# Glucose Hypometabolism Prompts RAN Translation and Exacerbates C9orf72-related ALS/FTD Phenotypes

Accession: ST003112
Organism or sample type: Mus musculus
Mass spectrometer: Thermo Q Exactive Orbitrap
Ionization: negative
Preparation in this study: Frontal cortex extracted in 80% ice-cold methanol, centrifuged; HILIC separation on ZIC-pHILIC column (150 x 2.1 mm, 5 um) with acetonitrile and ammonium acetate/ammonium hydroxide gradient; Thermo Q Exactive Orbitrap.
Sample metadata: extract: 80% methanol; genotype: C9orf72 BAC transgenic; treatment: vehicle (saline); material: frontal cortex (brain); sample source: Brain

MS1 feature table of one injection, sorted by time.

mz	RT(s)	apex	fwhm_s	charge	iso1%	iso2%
317.512	928	2.2e4	15	-	-	-
168.066	928	2.1e4	142	-	-	-
111.045	928	1.8e4	147	-	-	-
112.999	929	2.2e5	201	-	-	-
122.025	929	1.8e5	48	-	-	-
83.025	929	3.7e4	261	-	-	-
271.081	929	3.6e4	24	-	-	-
269.518	930	1.6e5	14	2	23	-
260.513	930	7.7e4	15	-	-	-
347.495	930	3.0e4	12	-	-	-
338.490	930	2.8e4	14	-	-	-
318.511	930	2.7e4	13	-	-	-
234.158	930	1.6e4	45	-	-	-
308.507	932	1.9e5	14	2	23	-
129.039	932	1.8e5	128	-	-	-
119.038	932	5.0e4	30	-	-	-
128.039	932	3.8e4	26	-	-	-
171.020	932	3.6e4	23	-	-	-
231.532	932	3.5e4	13	-	-	-
215.993	932	3.2e4	15	-	-	-
131.035	933	1.7e5	138	-	-	-
131.082	933	1.2e5	21	-	-	-
638.030	933	2.1e4	13	-	-	-
141.022	933	1.6e4	17	-	-	-
125.900	934	4.3e4	13	-	-	-
293.063	934	2.7e4	22	-	-	-
174.101	934	2.7e4	19	-	-	-
134.025	934	2.3e4	259	-	-	-
255.107	935	1.4e5	22	1	12	-
214.969	935	2.0e4	21	-	-	-
347.069	935	1.5e4	23	-	-	-
320.978	937	2.1e5	13	1	7	-
159.985	937	1.0e5	12	-	-	-
98.967	937	7.6e4	90	-	-	-
342.960	937	2.9e4	12	-	-	-
95.980	937	1.9e4	32	-	-	-
127.076	937	1.7e4	200	-	-	-
190.949	939	6.2e4	16	-	-	-
101.035	939	1.6e4	129	-	-	-
119.000	941	1.8e4	18	-	-	-
118.041	941	1.7e4	121	-	-	-
118.918	942	2.9e4	32	-	-	-
295.996	942	2.4e4	14	-	-	-
562.856	942	2.2e4	29	-	-	-
161.009	943	8.9e4	17	-	-	-
307.080	943	4.4e4	50	-	-	-
125.900	943	2.6e4	10	-	-	-
205.072	943	2.3e4	148	-	-	-
408.901	943	2.2e4	47	-	-	-
99.009	944	1.1e5	142	-	-	-
262.953	944	3.5e4	38	-	-	-
128.040	944	2.4e4	141	-	-	-
406.902	946	1.9e5	64	-	-	-
88.040	946	1.6e5	138	-	-	-
338.988	946	6.1e4	18	-	-	-
160.061	946	2.2e4	145	-	-	-
466.869	946	1.6e4	63	-	-	-
408.890	946	1.5e4	15	-	-	-
154.965	947	2.2e5	21	-	-	-
330.901	947	5.0e4	38	-	-	-
312.891	947	4.0e4	32	-	-	-
89.027	947	2.8e4	27	-	-	-
111.028	947	2.2e4	132	-	-	-
119.000	947	2.1e4	21	-	-	-
414.875	947	1.8e4	37	-	-	-
484.879	948	6.3e4	33	1	27	18
234.913	948	6.0e4	42	-	-	-
116.983	950	8.6e4	33	-	-	-
407.902	950	4.6e4	44	-	-	-
432.126	950	4.0e4	13	-	-	-
130.014	950	2.1e4	71	-	-	-
308.072	950	1.9e4	56	-	-	-
291.027	951	2.9e4	133	-	-	-
348.912	951	2.1e4	35	-	-	-
152.046	951	2.0e4	104	-	-	-
240.870	952	2.7e4	17	-	-	-
89.027	952	2.2e4	11	-	-	-
237.871	952	1.9e4	9	-	-	-
238.870	952	1.6e4	15	-	-	-
202.943	954	3.0e4	33	-	-	-
229.954	954	2.7e4	30	-	-	-
234.872	954	2.0e4	16	-	-	-
318.848	954	1.9e4	11	-	-	-
143.046	954	1.9e4	147	-	-	-
411.089	954	1.7e4	76	-	-	-
404.131	955	1.1e5	12	1	19	-
223.025	955	3.8e4	15	-	-	-
138.056	955	2.7e4	262	-	-	-
166.014	955	1.5e4	24	-	-	-
209.030	956	2.9e4	60	-	-	-
135.056	959	1.7e4	152	-	-	-
185.045	959	1.5e4	126	-	-	-
579.027	960	4.1e4	11	-	-	-
390.115	960	3.4e4	12	-	-	-
139.007	960	3.2e4	121	-	-	-
187.061	960	1.7e4	131	-	-	-
302.000	962	1.8e4	55	-	-	-
197.009	963	3.2e4	44	-	-	-
119.001	963	2.1e4	31	-	-	-
89.002	963	1.9e4	63	-	-	-
125.900	964	2.8e4	12	-	-	-
189.004	964	2.7e4	16	-	-	-
294.029	964	2.4e4	9	-	-	-
237.007	968	2.4e5	14	1	7	-
85.029	968	2.2e5	15	-	-	-
141.011	970	2.7e4	47	-	-	-
128.030	970	2.1e4	132	-	-	-
120.035	971	9.0e4	326	-	-	-
119.030	971	3.0e4	24	-	-	-
177.019	971	1.6e4	146	-	-	-
163.051	972	1.6e4	214	-	-	-
161.009	974	1.6e4	14	-	-	-
114.936	975	5.5e4	5	-	-	-
248.023	975	5.4e4	34	-	-	-
364.960	975	3.1e4	102	-	-	-
135.031	975	2.9e4	129	-	-	-
204.034	975	1.9e4	39	-	-	-
283.028	975	1.8e4	40	-	-	-
260.975	976	4.9e4	180	-	-	-
100.010	976	1.5e4	99	-	-	-
125.900	978	2.4e4	20	-	-	-
123.028	983	1.7e4	201	-	-	-
102.020	986	1.5e5	138	-	-	-
173.045	986	2.6e4	135	-	-	-
159.102	986	2.1e4	252	-	-	-
118.969	986	1.6e4	107	-	-	-
158.993	987	5.6e4	15	-	-	-
125.044	987	3.1e4	261	-	-	-
174.962	987	2.9e4	119	-	-	-
179.035	989	4.1e4	142	-	-	-
239.140	989	2.6e4	257	-	-	-
119.031	990	2.6e4	27	-	-	-
171.066	994	5.6e4	324	-	-	-
145.087	994	1.7e4	129	-	-	-
143.035	995	1.5e5	132	-	-	-
250.948	995	4.0e4	159	-	-	-
209.934	995	2.5e4	125	-	-	-
159.066	997	5.0e4	261	-	-	-
223.025	997	3.1e4	16	-	-	-
119.030	997	2.5e4	23	-	-	-
170.997	1000	8.5e4	120	-	-	-
114.936	1000	5.7e4	45	-	-	-
288.909	1001	2.7e4	96	-	-	-
119.031	1001	2.6e4	29	-	-	-
141.012	1001	2.4e4	72	-	-	-
129.030	1001	2.3e4	176	-	-	-
310.902	1002	7.2e4	120	-	-	-
370.869	1002	2.1e4	98	-	-	-
315.927	1002	1.9e4	71	-	-	-
311.901	1002	1.9e4	88	-	-	-
310.956	1002	1.6e4	100	-	-	-
173.957	1004	1.8e5	114	-	-	-
234.921	1004	2.8e4	87	-	-	-
208.934	1005	2.1e5	116	-	-	-
94.993	1006	1.9e4	84	-	-	-
470.895	1006	1.9e4	133	-	-	-
282.957	1008	4.1e4	114	-	-	-
286.974	1009	2.0e4	95	-	-	-
130.051	1010	1.4e5	142	-	-	-
261.017	1010	1.9e4	92	-	-	-
387.026	1012	3.7e4	94	-	-	-
127.015	1015	1.6e5	257	-	-	-
210.931	1015	9.3e4	111	-	-	-
286.912	1015	6.5e4	94	-	-	-
125.900	1015	2.4e4	34	-	-	-
109.041	1016	1.5e5	332	-	-	-
154.947	1017	1.2e5	116	-	-	-
100.985	1017	5.9e4	107	-	-	-
237.004	1017	3.1e4	20	-	-	-
232.924	1019	2.4e5	104	-	-	-
174.955	1019	1.2e5	111	-	-	-
314.930	1019	2.7e4	79	-	-	-
123.045	1020	1.7e4	172	-	-	-
155.947	1020	1.6e4	94	-	-	-
292.946	1021	8.2e4	87	-	-	-
236.953	1021	3.5e4	83	-	-	-
133.052	1021	2.0e4	50	-	-	-
125.900	1023	2.6e4	10	-	-	-
163.025	1023	1.7e4	75	-	-	-
142.996	1024	6.8e4	103	-	-	-
233.978	1024	4.9e4	111	-	-	-
391.908	1025	2.7e4	68	-	-	-
119.031	1025	2.5e4	41	-	-	-
534.887	1028	2.3e4	90	-	-	-
254.961	1028	2.2e4	150	-	-	-
352.104	1028	2.0e4	133	-	-	-
410.987	1028	1.7e4	88	-	-	-
158.989	1030	1.7e4	168	-	-	-
233.924	1031	4.0e4	96	-	-	-
292.891	1031	3.4e4	115	-	-	-
176.035	1031	2.0e4	244	-	-	-
115.040	1032	2.1e5	139	-	-	-
313.931	1032	1.4e5	82	-	-	-
114.936	1032	5.8e4	31	-	-	-
109.029	1032	3.0e4	262	-	-	-
125.900	1032	2.6e4	12	-	-	-
119.001	1032	1.9e4	53	-	-	-
140.973	1032	1.8e4	119	-	-	-
292.958	1034	5.1e4	166	-	-	-
127.001	1034	2.5e4	99	-	-	-
